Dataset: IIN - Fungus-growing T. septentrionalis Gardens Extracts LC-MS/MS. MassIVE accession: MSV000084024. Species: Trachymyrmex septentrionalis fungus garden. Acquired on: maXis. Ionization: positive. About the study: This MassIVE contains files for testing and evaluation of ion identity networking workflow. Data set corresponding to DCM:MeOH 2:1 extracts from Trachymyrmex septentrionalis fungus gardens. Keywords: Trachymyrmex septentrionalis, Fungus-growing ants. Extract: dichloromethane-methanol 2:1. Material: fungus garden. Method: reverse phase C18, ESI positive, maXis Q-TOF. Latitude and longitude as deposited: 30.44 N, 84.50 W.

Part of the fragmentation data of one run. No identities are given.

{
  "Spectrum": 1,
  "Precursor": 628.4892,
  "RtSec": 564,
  "mzs": [121.0581, 139.0503, 139.0711, 148.9971, 149.0403, 150.0607, 151.0070, 151.0402, 164.0711, 167.0428, 167.0639, 169.0867, 177.0107, 177.0492, 177.0712, 183.0619, 185.0359, 193.0414, 193.0788, 194.0356, 195.0415, 195.0620, 211.0891, 212.0408, 212.9724, 213.0329, 213.0689, 214.0566, 214.0915, 215.0636, 231.1051, 323.1816, 344.2367, 443.7672, 585.4826, 625.0181],
  "intensities": [6, 9, 16, 5, 5, 6, 7, 5, 5, 12, 40, 5, 5, 18, 11, 6, 6, 15, 5, 7, 21, 31, 7, 6, 6, 50, 100, 8, 18, 9, 7, 5, 5, 5, 6, 5]
}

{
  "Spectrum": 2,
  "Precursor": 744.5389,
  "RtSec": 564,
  "mzs": [114.0372, 139.0701, 147.0806, 189.0712, 210.0815, 214.0559, 235.1409, 247.0837, 251.0865, 264.2664, 292.1602, 303.0482, 308.0719, 308.1429, 326.1372, 334.1324, 334.1692, 520.2864, 535.3806, 572.4208, 573.3597, 631.4246, 632.3398, 632.4304, 633.3011, 636.4963, 666.4892, 666.5177, 684.5052, 685.3792, 685.5526, 742.5056, 742.5283, 742.5886, 742.6834, 744.5382],
  "intensities": [8, 8, 9, 14, 9, 9, 8, 9, 8, 13, 10, 9, 8, 19, 8, 17, 8, 10, 9, 10, 9, 10, 8, 15, 8, 8, 8, 9, 20, 9, 12, 13, 20, 8, 9, 100]
}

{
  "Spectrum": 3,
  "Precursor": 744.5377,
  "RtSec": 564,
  "mzs": [95.0923, 205.1194, 233.2344, 236.2233, 244.1279, 251.0980, 258.1980, 262.1559, 264.2928, 270.2004, 277.2154, 283.2809, 290.1436, 306.1422, 308.1545, 309.1567, 311.2427, 328.9941, 442.2919, 520.2984, 572.4110, 632.4244, 633.4446, 666.5458, 684.5060, 684.5568, 685.5446, 688.5281, 699.5462, 701.4623, 742.3602, 742.4091, 742.4767, 742.5180, 742.5629, 742.6392],
  "intensities": [19, 24, 20, 22, 46, 33, 20, 29, 30, 23, 21, 20, 19, 28, 100, 24, 24, 27, 20, 27, 50, 56, 21, 19, 68, 69, 48, 24, 19, 39, 23, 23, 19, 29, 36, 19]
}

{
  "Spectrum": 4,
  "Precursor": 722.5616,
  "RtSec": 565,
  "mzs": [161.0643, 164.1340, 173.0925, 188.1378, 205.0903, 216.0832, 216.1101, 216.1290, 216.1513, 234.1136, 234.1543, 235.1399, 244.1171, 244.1415, 250.1564, 261.1938, 262.1285, 272.1021, 280.1480, 288.0777, 288.1404, 289.1139, 290.1242, 290.1611, 294.1120, 294.1987, 306.1100, 306.1377, 308.1281, 308.1651, 309.1438, 326.1444, 343.9997, 424.2953, 666.4894, 667.0940],
  "intensities": [9, 9, 12, 10, 12, 10, 13, 10, 12, 9, 28, 13, 15, 13, 10, 10, 45, 13, 23, 10, 9, 9, 25, 11, 16, 9, 12, 13, 100, 40, 26, 16, 9, 13, 9, 9]
}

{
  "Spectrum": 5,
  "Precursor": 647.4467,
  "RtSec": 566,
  "mzs": [138.0219, 149.0560, 151.0353, 165.0484, 193.0528, 195.0586, 208.1364, 211.0566, 212.0671, 213.0737, 281.1730, 286.1449, 303.1454, 363.1292, 363.1805, 365.1788, 378.2645, 391.2833, 392.2790, 407.2866, 423.2025, 424.2001, 474.2668, 474.2977, 475.2852, 477.3028, 535.3113, 536.3107, 537.3406, 587.4219, 588.4259, 589.4568, 590.4435, 644.4540, 645.4601, 647.4474],
  "intensities": [4, 10, 4, 7, 8, 13, 7, 44, 7, 15, 5, 5, 4, 6, 15, 7, 5, 11, 9, 4, 8, 6, 7, 12, 22, 5, 25, 6, 11, 33, 8, 12, 11, 7, 5, 100]
}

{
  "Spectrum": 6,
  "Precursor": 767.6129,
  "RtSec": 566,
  "mzs": [123.1089, 131.0637, 159.1187, 184.0558, 216.1324, 229.0851, 250.1392, 262.1371, 278.2242, 280.1552, 288.1245, 290.1284, 291.1291, 306.1356, 308.1507, 321.0377, 332.2548, 337.2625, 363.1651, 375.2965, 395.1861, 436.3223, 438.2698, 451.1388, 453.3464, 464.3521, 470.4130, 478.2745, 507.1170, 648.4667, 665.3874, 675.4410, 706.6420, 707.6337, 763.5338, 767.6185],
  "intensities": [10, 20, 12, 13, 15, 16, 16, 23, 11, 19, 18, 11, 11, 14, 100, 16, 10, 12, 14, 11, 12, 11, 14, 10, 13, 15, 17, 11, 11, 13, 10, 13, 12, 12, 24, 30]
}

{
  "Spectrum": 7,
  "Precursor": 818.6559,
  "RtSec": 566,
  "mzs": [98.0768, 135.1176, 184.0935, 195.0989, 201.0136, 213.0687, 240.1629, 246.1200, 305.1503, 306.1334, 306.1599, 314.2745, 316.1162, 323.1565, 335.1236, 374.2740, 416.3356, 435.2848, 461.4056, 483.2987, 532.3889, 548.4020, 591.5073, 594.4136, 647.4690, 649.4685, 660.5193, 662.5425, 662.5896, 706.5526, 707.5219, 708.5794, 764.6002, 815.0271, 816.6274, 818.6558],
  "intensities": [14, 9, 10, 9, 9, 8, 9, 11, 10, 12, 14, 9, 9, 16, 9, 15, 11, 31, 13, 10, 11, 8, 23, 13, 14, 13, 11, 17, 10, 19, 29, 10, 10, 8, 9, 100]
}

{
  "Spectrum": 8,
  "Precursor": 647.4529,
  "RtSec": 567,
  "mzs": [108.8879, 157.0455, 165.0615, 190.1202, 193.0428, 193.0552, 194.1300, 211.0148, 211.0582, 212.0624, 213.0773, 222.1531, 290.2078, 303.1657, 322.2191, 333.1946, 363.1877, 364.1765, 423.1990, 447.3081, 474.3050, 475.3015, 476.3134, 535.3254, 536.3156, 537.3382, 561.4522, 569.3082, 587.4406, 588.4102, 588.4526, 589.4396, 590.5096, 644.5031, 644.5580, 647.4479],
  "intensities": [5, 4, 6, 5, 5, 5, 5, 4, 53, 5, 8, 10, 5, 5, 5, 4, 15, 5, 19, 7, 11, 29, 12, 23, 5, 4, 4, 5, 23, 5, 5, 6, 4, 5, 8, 100]
}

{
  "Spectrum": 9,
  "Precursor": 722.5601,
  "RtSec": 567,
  "mzs": [153.0503, 161.0566, 171.1162, 175.0708, 189.1495, 190.1234, 203.1243, 204.1281, 216.1416, 217.1149, 217.1520, 218.1669, 234.1350, 234.1701, 235.1545, 244.1364, 248.1141, 249.1245, 251.1013, 260.1251, 262.1242, 263.1423, 267.1442, 272.1331, 279.2550, 280.1607, 290.1554, 306.1420, 308.1461, 309.1780, 321.1277, 337.2464, 340.2249, 512.3351, 564.3771, 602.4376],
  "intensities": [11, 15, 16, 12, 20, 13, 11, 12, 37, 15, 23, 21, 23, 21, 18, 52, 12, 18, 24, 13, 41, 23, 19, 15, 11, 36, 42, 23, 100, 28, 12, 14, 18, 13, 11, 12]
}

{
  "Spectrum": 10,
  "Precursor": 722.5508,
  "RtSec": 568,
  "mzs": [133.0591, 161.0513, 169.0866, 174.1313, 180.0948, 193.0823, 216.1437, 234.1478, 235.1348, 244.1340, 246.1026, 251.0921, 252.0924, 260.1331, 262.1410, 263.0992, 269.1220, 272.1339, 280.1308, 280.1698, 281.1638, 288.1212, 290.1317, 290.1700, 291.1364, 306.1208, 306.1487, 307.1601, 308.0915, 308.1525, 309.1317, 309.1557, 310.1799, 326.1734, 340.2370, 393.2281],
  "intensities": [13, 7, 7, 8, 7, 7, 11, 27, 9, 10, 9, 53, 11, 11, 25, 7, 7, 14, 7, 13, 11, 17, 28, 11, 12, 8, 8, 7, 16, 100, 11, 14, 7, 7, 6, 7]
}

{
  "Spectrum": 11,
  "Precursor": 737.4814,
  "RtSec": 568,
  "mzs": [123.1138, 173.1322, 177.1230, 185.0707, 185.1277, 190.1558, 196.0665, 219.1847, 221.0857, 224.0909, 231.1737, 234.1119, 234.1430, 244.1394, 245.1808, 249.0743, 251.1472, 262.1396, 280.1579, 288.1130, 290.1413, 291.1551, 297.1454, 308.1494, 311.0840, 328.2420, 391.2666, 394.2428, 405.3159, 455.2889, 575.4352, 576.4222, 734.5070, 735.3365, 735.4622, 737.4784],
  "intensities": [1, 2, 1, 2, 2, 2, 2, 2, 2, 2, 1, 2, 1, 2, 2, 2, 2, 4, 2, 2, 2, 1, 2, 10, 1, 2, 2, 2, 2, 2, 3, 1, 2, 1, 5, 100]
}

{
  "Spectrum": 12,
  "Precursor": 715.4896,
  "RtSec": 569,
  "mzs": [129.0665, 133.0998, 145.0862, 163.1424, 164.0748, 164.0924, 173.1339, 174.1358, 181.0405, 181.1226, 185.1306, 205.1747, 225.1616, 241.2464, 255.2133, 256.2020, 266.2627, 273.1906, 278.2352, 290.1622, 317.1794, 327.1553, 327.2325, 328.2248, 329.2462, 336.2495, 340.2890, 345.1958, 346.1985, 375.2141, 387.0483, 456.2857, 578.5044, 631.4898, 656.4786, 713.5610],
  "intensities": [7, 6, 5, 7, 7, 8, 100, 14, 6, 7, 18, 6, 6, 5, 26, 12, 7, 9, 6, 7, 7, 5, 57, 12, 8, 7, 7, 10, 8, 9, 6, 8, 6, 7, 6, 7]
}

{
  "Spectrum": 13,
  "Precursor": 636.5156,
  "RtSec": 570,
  "mzs": [105.0826, 107.0197, 107.0640, 121.1078, 138.0639, 150.1141, 163.0648, 163.1335, 164.1008, 168.1268, 179.0600, 190.1212, 190.1409, 191.1479, 192.1424, 206.1414, 216.1009, 216.1306, 217.0968, 218.1176, 220.0527, 220.0917, 220.1137, 221.1083, 236.1275, 238.1067, 238.1630, 247.1452, 252.1510, 262.1031, 263.1022, 264.1265, 265.1323, 280.1004, 280.1433, 634.1138],
  "intensities": [11, 12, 9, 9, 13, 14, 11, 16, 8, 10, 11, 15, 17, 17, 24, 15, 15, 8, 8, 21, 14, 21, 19, 8, 13, 8, 9, 11, 8, 77, 9, 100, 20, 7, 8, 8]
}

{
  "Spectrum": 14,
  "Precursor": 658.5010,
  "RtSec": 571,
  "mzs": [276.1121, 320.0987, 370.2314, 388.2407, 414.2041, 417.2736, 432.2332, 433.2366, 434.1786, 434.2517, 435.2468, 438.2567, 466.1803, 477.3228, 501.3655, 544.2494, 544.2881, 544.3583, 544.4193, 545.3546, 546.3708, 547.3762, 547.4448, 548.3328, 548.3638, 549.3481, 601.4628, 655.5032, 656.3408, 656.3934, 656.4918, 658.5012],
  "intensities": [4, 3, 3, 2, 4, 3, 13, 3, 2, 12, 8, 2, 2, 2, 2, 4, 4, 21, 3, 12, 34, 14, 2, 2, 2, 4, 3, 2, 10, 9, 52, 100]
}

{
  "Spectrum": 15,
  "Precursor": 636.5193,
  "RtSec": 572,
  "mzs": [150.0937, 163.1121, 165.1282, 190.1234, 192.1413, 209.1136, 218.1194, 220.0978, 236.1267, 262.1056, 264.0741, 264.1246, 265.1292, 280.1193, 282.1339],
  "intensities": [12, 13, 11, 16, 27, 5, 14, 11, 15, 20, 6, 100, 10, 8, 7]
}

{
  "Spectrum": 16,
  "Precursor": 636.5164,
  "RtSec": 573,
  "mzs": [148.0353, 150.0894, 150.1106, 163.1106, 163.1340, 164.1102, 165.1229, 190.1178, 191.1031, 191.1190, 192.1353, 207.0481, 209.1105, 218.1202, 218.1665, 220.1301, 225.0794, 236.1218, 237.1083, 238.1541, 246.1035, 262.0966, 264.0622, 264.1205, 264.1828, 265.1207, 634.5274],
  "intensities": [4, 11, 8, 13, 5, 7, 5, 19, 6, 6, 24, 4, 5, 15, 4, 10, 5, 18, 5, 5, 10, 5, 6, 100, 9, 15, 4]
}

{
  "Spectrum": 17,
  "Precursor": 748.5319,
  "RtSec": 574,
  "mzs": [133.9763, 155.0032, 161.0967, 182.0780, 183.1352, 207.1169, 227.1577, 228.0849, 259.2495, 283.1520, 297.2276, 309.1231, 312.1282, 316.1719, 324.0498, 365.2168, 391.2873, 424.2604, 442.2813, 447.3084, 502.2658, 520.4014, 554.3978, 577.4014, 666.5358, 667.5245, 688.3829, 688.5095, 689.5275, 690.5134, 705.5768, 713.4758, 744.5336, 745.5351, 746.5218, 748.5315],
  "intensities": [8, 7, 7, 12, 11, 7, 8, 7, 10, 8, 9, 8, 12, 7, 7, 7, 8, 15, 7, 8, 9, 8, 11, 9, 21, 11, 8, 51, 14, 8, 7, 7, 9, 22, 12, 100]
}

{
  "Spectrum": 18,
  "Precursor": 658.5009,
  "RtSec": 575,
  "mzs": [179.0691, 183.0961, 190.8921, 227.0912, 269.1344, 303.9198, 368.9930, 420.4089, 432.2274, 434.2511, 435.2440, 477.3542, 489.3180, 544.3430, 546.3702, 547.3802, 548.3793, 551.3566, 656.4889, 658.4969],
  "intensities": [2, 1, 1, 2, 1, 1, 1, 1, 2, 7, 2, 1, 2, 1, 28, 7, 3, 1, 8, 100]
}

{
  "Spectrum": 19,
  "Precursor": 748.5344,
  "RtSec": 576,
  "mzs": [161.0998, 182.0838, 185.9882, 200.0958, 211.0697, 228.0890, 228.1159, 251.0899, 262.2507, 284.1538, 312.1532, 327.2860, 330.1568, 358.2169, 359.2599, 393.2878, 407.3409, 424.2623, 461.2648, 491.3207, 554.4224, 577.4064, 634.4220, 666.5505, 667.5176, 684.5391, 688.5103, 689.5080, 689.5422, 691.5349, 743.5189, 744.5502, 745.4380, 745.5308, 746.5287, 748.5287],
  "intensities": [15, 12, 11, 20, 13, 29, 12, 13, 11, 14, 25, 12, 13, 14, 14, 11, 11, 16, 14, 15, 14, 20, 13, 22, 11, 22, 45, 20, 15, 12, 12, 22, 11, 32, 27, 100]
}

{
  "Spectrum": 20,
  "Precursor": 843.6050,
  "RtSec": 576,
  "mzs": [100.0229, 105.0385, 124.0883, 171.0824, 191.1077, 201.0037, 249.1467, 269.2321, 277.1540, 295.1629, 306.1361, 311.1061, 347.0231, 360.1538, 443.3536, 499.3343, 511.2049, 517.3179, 554.4819, 649.4914, 672.7448, 677.4854, 679.1633, 754.5184, 761.6084, 761.6771, 782.5983, 783.5743, 784.2388, 784.6000, 785.5790, 787.5707, 839.4945, 839.5389, 841.9474, 843.6089],
  "intensities": [8, 6, 8, 6, 6, 8, 6, 6, 10, 6, 7, 12, 6, 6, 6, 6, 7, 6, 9, 7, 8, 9, 5, 6, 13, 7, 6, 39, 6, 18, 6, 6, 6, 9, 6, 100]
}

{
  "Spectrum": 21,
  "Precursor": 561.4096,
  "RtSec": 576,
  "mzs": [118.0878, 121.0611, 134.0718, 137.1378, 162.9888, 169.0451, 191.1325, 225.0346, 235.0547, 245.1512, 295.0938, 297.2285, 337.1595, 449.2809, 450.0742, 450.2801, 489.3914, 502.4193, 504.1332, 517.4061, 517.4514, 559.3817, 559.4225, 559.4636, 559.5089, 559.5458, 559.8564, 561.4108],
  "intensities": [4, 3, 8, 6, 10, 14, 6, 15, 10, 13, 5, 6, 23, 49, 5, 8, 7, 4, 8, 12, 9, 5, 6, 5, 16, 8, 7, 100]
}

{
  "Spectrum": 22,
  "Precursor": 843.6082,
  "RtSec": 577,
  "mzs": [124.0851, 173.0585, 202.1186, 217.0999, 228.1665, 242.1387, 276.2236, 277.2262, 279.1508, 311.1198, 315.2048, 324.1337, 338.1110, 348.1683, 409.3432, 424.2344, 440.2158, 461.9402, 486.2918, 537.3737, 548.4068, 601.4185, 649.4927, 650.4806, 671.4498, 678.5979, 731.4803, 742.6331, 761.5934, 762.6042, 762.6329, 783.5895, 784.6044, 787.6312, 841.7459, 843.6072],
  "intensities": [8, 7, 6, 8, 6, 7, 9, 7, 7, 8, 8, 8, 7, 8, 10, 6, 7, 7, 6, 8, 6, 7, 11, 10, 7, 6, 17, 7, 10, 8, 7, 34, 18, 7, 6, 100]
}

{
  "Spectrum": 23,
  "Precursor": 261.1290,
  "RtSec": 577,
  "mzs": [97.0633, 116.9693, 132.9805, 154.0624, 212.1267, 230.1284, 230.8712, 243.0840, 261.1275],
  "intensities": [13, 7, 4, 7, 5, 6, 5, 4, 100]
}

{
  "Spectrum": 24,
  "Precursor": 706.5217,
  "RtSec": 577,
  "mzs": [142.9365, 149.1313, 174.1290, 177.0844, 189.1235, 193.1341, 201.1223, 209.1507, 216.1380, 225.0927, 263.1994, 288.1330, 290.2138, 316.1949, 336.2157, 337.2353, 339.1997, 362.1967, 436.2673, 437.2807, 438.2930, 493.3322, 495.3517, 503.3889, 548.3824, 548.4271, 550.4097, 550.4477, 551.4133, 594.4043, 595.3967, 604.4475, 654.5145, 703.8651, 704.7376, 706.5184],
  "intensities": [8, 9, 6, 14, 7, 6, 6, 13, 7, 9, 7, 6, 8, 6, 15, 14, 7, 10, 12, 9, 15, 6, 7, 6, 17, 6, 10, 11, 9, 15, 9, 10, 6, 7, 6, 100]
}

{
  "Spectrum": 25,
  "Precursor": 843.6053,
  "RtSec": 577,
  "mzs": [124.0830, 165.0907, 173.1301, 184.0712, 191.1758, 217.0998, 263.1587, 267.1192, 309.1131, 311.1115, 347.1458, 347.1792, 389.0879, 420.2532, 430.3795, 505.3674, 512.1520, 513.1562, 514.1024, 549.2996, 564.4172, 601.4315, 617.5176, 649.4802, 669.4631, 672.4770, 701.9587, 729.3746, 731.4737, 733.4844, 761.6309, 762.6052, 783.6022, 784.6044, 824.5877, 843.6088],
  "intensities": [4, 4, 4, 4, 4, 4, 4, 5, 4, 21, 4, 5, 4, 7, 4, 4, 4, 4, 5, 4, 5, 4, 7, 5, 4, 4, 4, 5, 10, 4, 7, 4, 14, 8, 4, 100]
}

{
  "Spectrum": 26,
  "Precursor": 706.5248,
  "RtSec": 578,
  "mzs": [121.1011, 129.8236, 177.0873, 178.0876, 179.1798, 193.1163, 208.9072, 243.1046, 263.1452, 265.1756, 266.1742, 278.1754, 281.2043, 306.1432, 337.2278, 338.2380, 344.1876, 364.2088, 380.2031, 411.3547, 425.3109, 436.2738, 437.2761, 438.2813, 448.3329, 494.3502, 497.3824, 548.3846, 549.3943, 550.4033, 550.4297, 594.4051, 596.4027, 596.4349, 704.5814, 706.5205],
  "intensities": [8, 8, 70, 8, 7, 30, 7, 8, 10, 48, 8, 7, 10, 7, 39, 18, 12, 7, 10, 11, 13, 8, 12, 11, 13, 14, 9, 8, 7, 11, 8, 17, 7, 7, 7, 100]
}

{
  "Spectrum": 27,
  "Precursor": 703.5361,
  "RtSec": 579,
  "mzs": [98.0780, 121.1030, 177.0871, 178.0894, 193.1182, 194.1221, 249.1331, 265.1768, 266.1842, 281.2058, 337.2346, 338.2502, 353.2865, 425.3364, 492.3501, 497.3817, 594.3940],
  "intensities": [4, 5, 100, 7, 22, 4, 5, 48, 4, 5, 39, 11, 4, 9, 6, 5, 5]
}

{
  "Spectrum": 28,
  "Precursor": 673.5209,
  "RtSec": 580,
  "mzs": [177.0877, 178.0876, 193.1180, 265.1786, 337.2347, 338.2355, 339.2362, 353.2660, 425.3222, 426.3310, 497.3841, 498.3887],
  "intensities": [100, 11, 32, 19, 55, 11, 6, 5, 7, 4, 11, 6]
}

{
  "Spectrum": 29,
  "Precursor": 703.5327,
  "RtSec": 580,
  "mzs": [121.1043, 135.0680, 173.0920, 177.0895, 178.0873, 179.1014, 184.0960, 193.1211, 201.0880, 225.0472, 237.1776, 240.1446, 250.8887, 251.1921, 265.1758, 266.1782, 276.2007, 283.2741, 324.2848, 337.2373, 338.2364, 339.2502, 353.2693, 355.0878, 371.2706, 373.0894, 392.2888, 410.3309, 425.3232, 451.2185, 497.3876, 509.3329, 578.0387, 594.3343, 594.4084, 701.5052],
  "intensities": [8, 8, 7, 100, 17, 7, 12, 41, 7, 10, 8, 6, 7, 7, 45, 24, 7, 6, 9, 48, 11, 7, 14, 7, 8, 6, 8, 6, 23, 9, 20, 7, 7, 10, 9, 6]
}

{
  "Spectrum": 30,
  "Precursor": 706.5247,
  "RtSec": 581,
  "mzs": [149.1300, 165.0925, 172.1269, 175.1135, 177.0869, 182.1060, 184.1017, 193.0831, 193.1237, 218.1142, 242.1121, 265.1734, 306.1492, 308.1479, 310.1100, 316.1303, 316.1862, 321.1998, 336.1658, 337.2349, 338.2408, 362.1900, 363.2588, 392.2724, 395.3560, 418.2423, 423.2839, 482.2892, 494.3526, 540.4106, 550.4006, 551.4137, 551.4305, 594.3966, 604.4572, 706.5194],
  "intensities": [13, 14, 14, 23, 71, 14, 13, 15, 17, 16, 29, 16, 13, 14, 16, 20, 13, 14, 13, 34, 25, 21, 14, 17, 13, 17, 13, 17, 18, 14, 29, 17, 24, 35, 20, 100]
}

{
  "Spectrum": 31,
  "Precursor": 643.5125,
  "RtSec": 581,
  "mzs": [177.0621, 177.0868, 178.0913, 180.1087, 193.1176, 193.1723, 194.1175, 195.1224, 337.2298, 338.2365, 354.2620, 497.3825, 498.3879],
  "intensities": [5, 100, 6, 6, 36, 5, 14, 5, 30, 14, 6, 20, 9]
}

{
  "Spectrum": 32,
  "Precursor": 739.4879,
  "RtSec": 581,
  "mzs": [95.0826, 98.1044, 125.0524, 147.0533, 149.0435, 149.1491, 177.1586, 221.0790, 223.0996, 237.1214, 247.0573, 249.0866, 259.0419, 260.0655, 267.1015, 279.1151, 279.1625, 293.0725, 309.1271, 331.1935, 368.1963, 390.2465, 392.2233, 405.1055, 411.3310, 418.2016, 421.2396, 458.2469, 480.2784, 575.4386, 576.4274, 599.5080, 631.3958, 681.3028, 736.5040, 737.5184],
  "intensities": [92, 61, 65, 70, 97, 52, 98, 64, 66, 89, 84, 69, 60, 68, 65, 52, 59, 65, 56, 55, 72, 73, 52, 51, 68, 61, 71, 66, 57, 81, 95, 100, 53, 79, 76, 74]
}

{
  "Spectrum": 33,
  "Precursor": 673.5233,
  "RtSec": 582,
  "mzs": [177.0857, 178.0891, 193.1187, 233.1891, 265.1764, 266.1790, 337.2301, 338.2352, 353.2558, 409.2865, 425.3199, 426.3193, 439.2921, 497.3674, 498.3956, 670.4967, 671.5054],
  "intensities": [100, 9, 16, 4, 30, 10, 31, 14, 6, 6, 10, 5, 4, 10, 5, 6, 4]
}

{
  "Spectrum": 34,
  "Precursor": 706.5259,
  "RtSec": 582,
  "mzs": [113.0980, 147.0794, 152.0763, 165.1586, 176.1098, 179.0693, 232.1418, 242.1191, 259.1234, 262.1422, 306.1270, 316.1987, 362.1953, 362.2622, 377.2802, 408.3868, 419.2545, 421.2759, 436.2763, 439.3050, 475.2849, 481.2478, 482.2728, 502.3152, 548.3791, 549.4136, 550.4113, 551.4197, 558.3908, 578.9733, 594.4036, 595.3903, 599.2899, 615.4763, 704.4919, 706.5267],
  "intensities": [8, 9, 7, 13, 10, 8, 7, 10, 7, 9, 8, 10, 19, 8, 9, 7, 8, 7, 10, 10, 8, 8, 14, 11, 18, 8, 21, 9, 9, 8, 19, 9, 8, 8, 11, 100]
}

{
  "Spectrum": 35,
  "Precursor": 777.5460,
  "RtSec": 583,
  "mzs": [161.1486, 191.1207, 205.0979, 208.0348, 212.1139, 221.0383, 243.0800, 251.1470, 281.0962, 283.2372, 299.0683, 305.1808, 305.2173, 311.1096, 329.2419, 330.1238, 355.0628, 409.2455, 410.2914, 490.9556, 497.3131, 498.3687, 521.2910, 521.3243, 521.3719, 522.3059, 631.5458, 679.4827, 691.3179, 721.5026, 760.5190, 773.5519, 774.5726, 775.5342, 775.5853, 775.6495],
  "intensities": [32, 30, 37, 32, 40, 28, 42, 35, 30, 32, 31, 30, 34, 41, 30, 38, 68, 33, 44, 32, 100, 32, 51, 43, 28, 34, 31, 74, 32, 39, 30, 46, 32, 31, 32, 51]
}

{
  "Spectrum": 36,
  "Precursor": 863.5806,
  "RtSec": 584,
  "mzs": [173.0707, 178.0536, 226.0975, 265.1093, 293.0945, 294.1735, 300.1218, 303.1178, 309.0964, 311.1160, 329.1149, 348.1402, 350.2338, 367.1744, 407.1748, 453.2898, 472.8224, 479.0331, 480.3242, 490.3055, 631.4040, 631.4656, 689.4193, 691.4199, 746.4982, 747.5049, 749.4665, 751.4737, 801.5541, 802.5704, 803.5617, 806.5563, 833.5082, 861.2524, 861.5712, 863.5799],
  "intensities": [8, 7, 7, 11, 11, 7, 6, 7, 15, 48, 6, 8, 10, 18, 9, 6, 6, 7, 6, 9, 12, 7, 9, 10, 6, 11, 8, 11, 7, 7, 19, 6, 6, 9, 16, 100]
}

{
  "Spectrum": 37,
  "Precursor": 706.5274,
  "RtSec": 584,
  "mzs": [128.0330, 137.0999, 155.1275, 161.1396, 163.1458, 181.0924, 181.9481, 184.0987, 208.1297, 216.1291, 218.1099, 233.2228, 240.1553, 253.1667, 290.2086, 306.1266, 316.1789, 316.2342, 338.2259, 344.1902, 345.1746, 355.0780, 360.2222, 362.1919, 377.2496, 391.2030, 409.1965, 418.2718, 436.2672, 465.2948, 482.2584, 550.4039, 594.3965, 595.4080, 604.4420, 706.5259],
  "intensities": [12, 5, 6, 7, 7, 7, 9, 7, 6, 11, 7, 7, 7, 6, 16, 16, 12, 6, 8, 6, 6, 7, 7, 12, 7, 5, 9, 8, 11, 8, 6, 11, 23, 11, 7, 100]
}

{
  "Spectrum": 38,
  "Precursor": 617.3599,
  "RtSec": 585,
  "mzs": [203.1448, 219.1738, 220.1798, 317.0794, 333.1092, 333.1400, 334.1135, 335.0957, 335.1227, 336.1270, 338.1267, 351.1311, 455.9829, 475.1805, 476.1803, 477.2672, 540.0086, 551.2939, 558.0181, 569.3073],
  "intensities": [4, 100, 16, 5, 10, 5, 6, 5, 5, 5, 8, 15, 8, 8, 5, 4, 23, 6, 8, 8]
}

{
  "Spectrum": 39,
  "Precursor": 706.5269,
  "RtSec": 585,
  "mzs": [133.0988, 139.1105, 177.1465, 179.0716, 195.1369, 216.1439, 242.1110, 244.1114, 260.1302, 286.0239, 288.1142, 318.1949, 333.1480, 344.1888, 358.2383, 362.2019, 386.0506, 408.1959, 408.2345, 418.2576, 418.4296, 419.2513, 421.3384, 436.2755, 438.2721, 474.3354, 482.2505, 482.2778, 494.2568, 520.3310, 521.3214, 548.3921, 549.3791, 550.4086, 594.4039, 706.5303],
  "intensities": [8, 13, 12, 12, 15, 13, 11, 15, 12, 13, 8, 15, 9, 13, 15, 19, 9, 11, 16, 15, 8, 15, 9, 17, 12, 11, 9, 23, 13, 9, 10, 11, 14, 9, 27, 100]
}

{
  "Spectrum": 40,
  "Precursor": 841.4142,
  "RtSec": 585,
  "mzs": [107.0270, 107.0480, 108.0547, 147.0771, 149.0555, 150.0562, 163.1132, 163.1481, 164.1125, 201.0979, 205.1193, 206.1247, 219.1718, 235.1344, 249.1636, 255.1059, 274.0767, 311.1291, 312.9727, 345.0974, 415.1778, 422.3038, 478.3070, 491.2819, 514.2420, 563.2322, 564.2475, 565.2419, 609.4442, 619.2963, 620.2919, 621.3000, 661.2808, 675.3571, 711.3024, 769.3290],
  "intensities": [6, 44, 5, 7, 7, 4, 15, 6, 9, 9, 9, 4, 12, 5, 5, 7, 5, 7, 4, 5, 13, 5, 4, 6, 6, 100, 36, 6, 4, 63, 17, 14, 4, 21, 5, 5]
}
